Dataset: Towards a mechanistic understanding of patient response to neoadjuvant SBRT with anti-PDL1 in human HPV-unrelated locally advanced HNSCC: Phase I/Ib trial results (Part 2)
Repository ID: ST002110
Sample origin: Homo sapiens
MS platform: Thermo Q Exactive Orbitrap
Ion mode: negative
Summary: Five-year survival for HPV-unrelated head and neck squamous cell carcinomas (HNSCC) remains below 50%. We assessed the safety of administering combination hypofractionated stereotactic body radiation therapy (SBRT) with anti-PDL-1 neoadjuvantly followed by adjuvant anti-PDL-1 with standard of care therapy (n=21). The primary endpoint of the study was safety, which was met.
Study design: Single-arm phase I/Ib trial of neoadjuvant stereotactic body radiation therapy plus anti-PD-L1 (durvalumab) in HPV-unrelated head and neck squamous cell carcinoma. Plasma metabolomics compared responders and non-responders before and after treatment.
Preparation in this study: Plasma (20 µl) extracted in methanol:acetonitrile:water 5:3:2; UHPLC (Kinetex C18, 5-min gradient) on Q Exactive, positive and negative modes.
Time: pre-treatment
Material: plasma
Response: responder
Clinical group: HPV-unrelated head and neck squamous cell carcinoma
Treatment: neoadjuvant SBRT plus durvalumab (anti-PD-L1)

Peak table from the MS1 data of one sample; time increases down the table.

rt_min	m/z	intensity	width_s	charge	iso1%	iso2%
0.05	131.035	1.5e4	3	-	-	-
0.06	152.034	3.7e3	7	-	-	-
0.07	116.042	6.2e3	9	-	-	-
0.07	145.024	5.5e3	4	-	-	-
0.07	116.070	4.8e3	5	-	-	-
0.07	153.041	3.6e3	3	-	-	-
0.08	172.885	4.5e3	6	-	-	-
0.08	153.091	4.5e3	3	-	-	-
0.08	171.076	4.0e3	3	-	-	-
0.09	83.012	4.7e3	8	-	-	-
0.09	168.077	4.2e3	3	-	-	-
0.11	106.016	4.5e3	4	-	-	-
0.11	206.897	4.5e3	6	-	-	-
0.13	228.964	5.9e3	6	-	-	-
0.13	204.966	5.6e3	5	-	-	-
0.13	166.025	5.2e3	11	-	-	-
0.13	191.946	4.6e3	3	-	-	-
0.14	131.035	1.4e4	5	-	-	-
0.14	318.929	7.7e3	3	-	-	-
0.14	145.014	7.0e3	23	-	-	-
0.14	276.919	6.6e3	2	-	-	-
0.14	108.936	5.4e3	8	-	-	-
0.14	306.960	5.1e3	6	-	-	-
0.14	180.939	4.9e3	9	-	-	-
0.15	218.959	2.6e4	17	-	-	-
0.15	174.969	1.9e4	12	-	-	-
0.15	232.975	1.8e4	14	-	-	-
0.15	193.951	1.0e4	9	-	-	-
0.15	102.947	1.0e4	12	-	-	-
0.15	207.967	8.9e3	16	-	-	-
0.15	145.941	8.3e3	4	-	-	-
0.15	177.844	7.9e3	11	-	-	-
0.15	118.942	7.8e3	7	-	-	-
0.15	147.963	7.5e3	8	-	-	-
0.15	254.926	7.2e3	6	-	-	-
0.15	249.978	6.9e3	7	-	-	-
0.15	203.947	6.0e3	4	-	-	-
0.15	155.960	5.8e3	5	-	-	-
0.16	190.928	6.1e4	15	-	-	-
0.16	146.937	5.8e4	14	-	-	-
